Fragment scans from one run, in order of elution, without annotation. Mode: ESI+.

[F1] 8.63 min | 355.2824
weak [0-15%]	353.294, 353.232, 337.252, 308.227, 277.192, 275.064, 266.261, 257.214, 222.049, 194.107
strong [15-100%]	355.282, 353.371, 115.119

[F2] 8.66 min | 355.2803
weak [0-15%]	353.256, 339.350, 313.319, 261.184, 226.169, 222.013
strong [15-100%]	355.279, 353.358, 353.290, 353.199, 284.283, 139.070, 111.077, 102.055

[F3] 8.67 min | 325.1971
weak [0-15%]	323.305, 323.280, 323.135, 283.264, 279.239, 269.146, 264.234, 256.264, 243.179, 187.138, 164.121, 135.112, 127.014, 99.049
strong [15-100%]	325.196

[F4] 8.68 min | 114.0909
strong [15-100%]	114.091, 114.068

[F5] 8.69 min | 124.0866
weak [0-15%]	124.063, 123.985, 123.043
strong [15-100%]	124.087

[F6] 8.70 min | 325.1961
weak [0-15%]	323.299, 308.260, 306.256, 256.241, 213.039, 195.131, 114.093, 109.101, 99.104, 95.091
strong [15-100%]	325.198

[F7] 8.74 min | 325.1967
weak [0-15%]	323.336, 323.294, 323.256, 323.133, 306.168, 305.245, 289.246, 269.137, 252.123, 219.121, 207.181, 205.106, 135.136, 115.043
strong [15-100%]	325.198

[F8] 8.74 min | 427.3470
strong [15-100%]	427.344, 411.373, 411.293, 410.355, 410.311, 409.342, 409.291, 408.368, 407.365, 383.366, 373.318, 350.327, 319.237, 283.307, 271.207, 263.249, 245.177, 243.139, 241.197, 229.211, 219.177, 205.196, 173.140, 172.129, 163.143, 138.050, 118.081, 109.098

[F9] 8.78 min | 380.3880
weak [0-15%]	378.364, 378.271, 361.338, 361.305, 361.234, 360.236, 348.317, 341.043, 338.315, 319.260, 310.300, 302.862, 296.301, 282.236, 268.265, 250.028, 241.198, 239.142, 212.199, 179.178, 167.115, 166.162, 145.110, 125.076, 123.119, 112.121, 110.110
strong [15-100%]	380.388

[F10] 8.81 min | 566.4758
weak [0-15%]	564.428, 491.367, 405.365, 335.252, 286.208, 227.194, 95.084
strong [15-100%]	564.512, 547.475, 545.449, 355.257, 324.285, 323.290, 311.232, 309.320, 286.245, 284.220, 284.190, 264.261, 261.219, 227.165, 226.181, 224.172, 175.108, 170.122, 152.099, 121.067, 118.095

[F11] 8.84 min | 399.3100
weak [0-15%]	397.367, 397.279, 397.241, 379.314, 327.297, 312.191, 311.294, 265.137, 257.213, 251.181, 233.084, 225.087, 214.135, 209.117, 202.101, 198.181, 160.115, 117.092, 97.065
strong [15-100%]	399.309

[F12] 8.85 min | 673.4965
weak [0-15%]	671.505, 670.480, 641.252, 586.450, 574.513, 533.339, 522.249, 392.242, 381.266, 378.278, 365.124, 359.291, 335.217, 333.205, 311.181, 306.855, 294.225, 284.271, 283.169, 279.132, 267.070, 255.190, 229.210, 198.153, 179.824, 165.129, 95.088
strong [15-100%]	673.500

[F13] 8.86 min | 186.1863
strong [15-100%]	139.977

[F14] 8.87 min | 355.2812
weak [0-15%]	353.300, 353.257, 335.176, 284.271, 279.177, 249.230, 246.237, 243.141
strong [15-100%]	355.277

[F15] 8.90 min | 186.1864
strong [15-100%]	124.094, 116.107, 110.094

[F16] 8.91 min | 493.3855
strong [15-100%]	491.436, 491.396, 491.343, 477.212, 475.403, 475.337, 465.735, 463.351, 451.330, 420.343, 392.308, 373.362, 323.298, 278.283, 263.259, 248.217, 245.223, 241.216, 213.149, 212.083, 210.108, 200.149, 195.038, 167.105, 154.126, 123.118, 95.084

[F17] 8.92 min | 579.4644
weak [0-15%]	577.404, 323.256, 280.198, 278.203, 241.201, 177.165, 163.138, 161.123, 140.064, 135.120, 119.082
strong [15-100%]	562.461, 561.463, 506.451, 323.295, 316.247, 299.234, 298.243, 298.220, 295.226, 293.167, 277.217, 261.221, 240.195, 179.140, 179.127, 170.119, 121.105

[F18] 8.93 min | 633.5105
strong [15-100%]	633.517, 631.466, 631.422, 630.647, 630.490, 630.402, 617.498, 616.494, 615.484, 493.383, 353.261, 351.266, 339.297, 323.299, 323.278, 321.244, 275.205, 267.184, 265.216, 261.152, 244.118, 241.165, 228.142, 227.128, 187.143, 169.148, 138.093, 121.087

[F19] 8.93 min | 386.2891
weak [0-15%]	384.260, 384.062, 381.793, 367.370, 367.332, 366.372, 355.217, 285.261, 277.203, 271.248, 226.044, 136.059, 99.076
strong [15-100%]	384.385, 384.319, 371.142, 335.345, 327.052, 177.165, 163.156, 163.080, 148.046, 135.087, 125.099, 97.098, 85.044

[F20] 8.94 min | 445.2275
weak [0-15%]	423.483, 389.147, 333.092, 166.062
strong [15-100%]	445.226, 443.344, 443.294, 443.175, 359.017, 351.309, 346.334, 331.275, 315.072, 288.202, 265.255, 261.117, 249.209, 241.025, 233.070, 191.113, 184.127, 178.100, 166.129, 147.118, 125.886

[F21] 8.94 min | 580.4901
weak [0-15%]	578.491, 562.446, 561.381, 351.259, 339.293, 324.219, 316.247, 311.265, 298.193, 295.232, 286.250, 285.228, 278.221, 277.222, 267.149, 189.114, 179.146, 170.117, 153.137, 125.096
strong [15-100%]	580.483, 561.449, 323.287, 299.240, 298.233, 241.201, 240.192, 240.160

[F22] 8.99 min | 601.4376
strong [15-100%]	601.437, 599.470, 587.453, 427.373, 401.326, 365.134, 351.265, 324.243, 317.209, 309.048, 298.096, 293.164, 277.290, 277.211, 261.076, 257.156, 249.177, 249.131, 227.112, 225.175, 223.126, 221.107, 195.085, 181.101, 167.123, 163.103, 161.135, 121.094

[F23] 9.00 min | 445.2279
weak [0-15%]	443.269, 373.323, 349.280, 260.029
strong [15-100%]	445.230, 443.333, 437.460, 429.354, 395.385, 389.159, 343.164, 307.294, 294.216, 289.281, 208.174, 206.161, 196.173, 177.013, 123.076, 84.093

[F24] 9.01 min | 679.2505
weak [0-15%]	677.508, 677.471, 676.522, 675.477, 495.253, 398.283, 398.225, 367.120, 366.252, 366.155, 365.057, 364.228, 352.254, 340.304, 338.307, 338.107, 338.083, 337.047, 296.224, 280.194, 279.146, 224.170, 212.137, 175.125, 149.098
strong [15-100%]	366.115, 365.134, 337.099

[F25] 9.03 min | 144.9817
weak [0-15%]	122.967, 121.947, 103.957
strong [15-100%]	144.980, 121.968

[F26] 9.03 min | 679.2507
weak [0-15%]	677.499, 677.334, 676.498, 675.546, 675.492, 661.490, 621.407, 565.395, 378.323, 368.194, 368.139, 365.091, 365.051, 338.080, 315.210, 297.164, 296.213, 209.165, 198.112, 195.102, 184.074, 183.100, 125.098, 101.070
strong [15-100%]	677.561, 366.130, 365.132, 337.103

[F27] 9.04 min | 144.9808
strong [15-100%]	144.978, 121.964

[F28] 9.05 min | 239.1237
weak [0-15%]	180.104, 111.842, 105.033
strong [15-100%]	203.095, 164.090, 164.075, 163.073, 163.053

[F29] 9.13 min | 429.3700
strong [15-100%]	427.408, 427.384, 427.312, 427.286, 411.333, 411.289, 402.344, 398.274, 396.347, 391.199, 359.295, 353.318, 303.075, 277.214, 245.198, 219.116, 215.143, 205.185, 191.106, 177.128, 175.152, 175.107, 165.091, 149.065, 109.097

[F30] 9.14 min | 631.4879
strong [15-100%]	629.506, 629.410, 615.524, 615.466, 614.484, 614.439, 613.423, 490.324, 431.281, 375.188, 365.109, 343.210, 339.319, 339.288, 337.115, 323.318, 323.284, 293.211, 275.209, 274.145, 239.187, 231.212, 217.153, 191.142, 183.118, 178.136, 140.053, 123.115

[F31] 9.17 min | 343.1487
weak [0-15%]	341.216, 341.184, 341.065, 323.261, 323.178, 282.880, 282.277, 273.192, 265.204, 240.227, 163.039
strong [15-100%]	163.075, 105.036

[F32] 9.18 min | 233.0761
weak [0-15%]	207.131
strong [15-100%]	233.080

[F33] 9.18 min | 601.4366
weak [0-15%]	599.409, 527.188, 459.371, 422.379, 413.366, 411.406, 365.081, 320.071, 319.219, 319.177, 318.175, 316.235, 315.105, 299.159, 280.229, 233.218, 179.079, 177.104, 173.096, 168.109, 125.098, 103.074, 101.062
strong [15-100%]	601.436, 599.466, 411.353, 365.129, 317.172

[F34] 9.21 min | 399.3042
weak [0-15%]	325.296, 298.678
strong [15-100%]	397.367, 383.328, 381.388, 338.335, 338.118, 270.201, 147.120, 105.071, 99.107, 98.104

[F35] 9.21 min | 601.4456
strong [15-100%]	601.449, 599.469, 599.438, 599.395, 564.477, 411.383, 411.343, 394.362, 394.272, 365.141, 365.114, 348.219, 346.217, 345.195, 343.190, 337.041, 322.317, 319.229, 319.192, 318.170, 317.175, 313.188, 283.263, 280.212, 263.042, 189.129, 174.081, 148.058

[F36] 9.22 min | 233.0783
weak [0-15%]	191.095
strong [15-100%]	233.079

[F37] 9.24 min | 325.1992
weak [0-15%]	309.244, 298.241, 286.279, 279.126, 267.135, 235.115, 215.147, 207.130, 153.083, 116.978, 84.081
strong [15-100%]	325.199

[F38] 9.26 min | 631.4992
weak [0-15%]	615.510, 614.475, 613.503, 379.303, 375.249, 373.099, 353.275, 347.188, 338.284, 337.038, 317.171, 313.262, 310.332, 301.220, 276.069, 263.238, 235.092, 207.163, 173.112, 143.107, 103.075
strong [15-100%]	631.501, 629.498, 629.467, 615.538, 615.416, 349.194, 320.146

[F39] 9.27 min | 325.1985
weak [0-15%]	305.194, 251.055, 244.215, 227.153, 213.074, 175.004, 127.940, 98.980
strong [15-100%]	325.197

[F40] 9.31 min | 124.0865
weak [0-15%]	123.092
strong [15-100%]	124.087

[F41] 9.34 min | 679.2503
weak [0-15%]	677.590, 677.531, 677.487, 677.454, 676.611, 676.566, 676.521, 676.492, 675.510, 660.483, 503.405, 440.092, 367.317, 366.088, 365.046, 348.342, 338.098, 297.284, 284.243, 283.229, 169.084, 156.098, 119.070, 101.055
strong [15-100%]	366.137, 365.134, 337.105, 283.256

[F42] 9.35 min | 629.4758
weak [0-15%]	627.466, 626.476, 505.338, 373.251, 373.229, 360.219, 356.247, 353.266, 351.225, 351.154, 343.216, 339.289, 339.216, 338.085, 325.199, 317.208, 315.147, 313.256, 310.287, 301.051, 277.214, 277.183, 235.169, 227.119, 195.116, 111.112
strong [15-100%]	629.467, 615.494

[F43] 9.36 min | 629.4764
weak [0-15%]	626.409, 615.449, 591.518, 583.382, 568.360, 403.370, 397.111, 374.248, 373.240, 354.251, 351.253, 351.219, 350.200, 339.279, 325.155, 317.218, 301.236, 279.187, 247.126, 237.269, 179.134, 141.090, 121.105, 108.089, 101.099, 91.051
strong [15-100%]	629.471, 615.489

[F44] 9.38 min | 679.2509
weak [0-15%]	677.630, 677.491, 677.457, 676.605, 676.516, 675.525, 658.483, 560.401, 559.389, 367.135, 366.123, 366.082, 338.109, 285.273, 285.222, 284.270, 283.209, 243.075, 237.080, 177.133, 163.076, 149.114, 133.083, 123.091
strong [15-100%]	365.130, 365.086, 337.103, 283.262

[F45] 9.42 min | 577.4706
strong [15-100%]	575.515, 575.464, 575.424, 460.377, 405.369, 366.128, 337.105, 337.066, 295.219, 279.227, 279.195, 278.229, 277.218, 277.205, 263.109, 262.105, 261.096, 247.236, 243.209, 189.111, 182.121, 177.112, 177.088, 167.133, 159.121, 124.115, 123.113, 93.066

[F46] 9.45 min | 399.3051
weak [0-15%]	337.102, 244.274, 243.168, 211.154, 183.098
strong [15-100%]	399.309, 397.337, 240.160, 238.170, 201.151, 148.063

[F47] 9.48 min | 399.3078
weak [0-15%]	397.381, 354.165, 337.113, 299.167, 261.229, 232.802, 202.062, 109.108
strong [15-100%]	399.306, 397.343

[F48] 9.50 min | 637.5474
weak [0-15%]	618.455, 353.330, 353.263, 351.129, 339.239, 326.206, 323.299, 280.244, 261.221, 261.142, 215.166, 190.989, 189.210, 149.127, 141.131
strong [15-100%]	637.543, 635.527, 634.499, 633.508, 618.528, 337.093, 325.197, 297.249, 280.178, 279.239, 279.186, 253.016, 183.143

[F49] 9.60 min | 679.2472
weak [0-15%]	677.613, 676.577, 676.458, 675.464, 548.192, 505.373, 402.298, 367.202, 367.129, 366.085, 364.954, 353.262, 339.289, 338.104, 337.022, 285.282, 284.268, 247.167, 243.104, 240.158, 237.143, 118.034, 99.083
strong [15-100%]	676.607, 366.137, 365.132, 337.102, 283.261

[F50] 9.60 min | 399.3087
weak [0-15%]	383.218, 380.320, 355.145, 337.079, 283.250, 274.065, 215.173, 195.065, 177.122
strong [15-100%]	399.306, 214.175

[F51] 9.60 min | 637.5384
weak [0-15%]	635.520, 634.525, 620.500, 617.406, 617.309, 353.270, 340.280, 325.204, 325.090, 323.281, 299.241, 297.230, 279.230, 252.228, 251.216, 221.224, 183.141, 170.160, 159.115, 153.126, 117.081, 96.089, 95.091
strong [15-100%]	637.537, 618.510, 617.511, 339.285, 337.110

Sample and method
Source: Homo sapiens
Acquired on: maXis
Material: skin swab
Method: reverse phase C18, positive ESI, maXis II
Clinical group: deceased
Treatment: decomposition of donor body outdoors
Extract: 80% methanol
Data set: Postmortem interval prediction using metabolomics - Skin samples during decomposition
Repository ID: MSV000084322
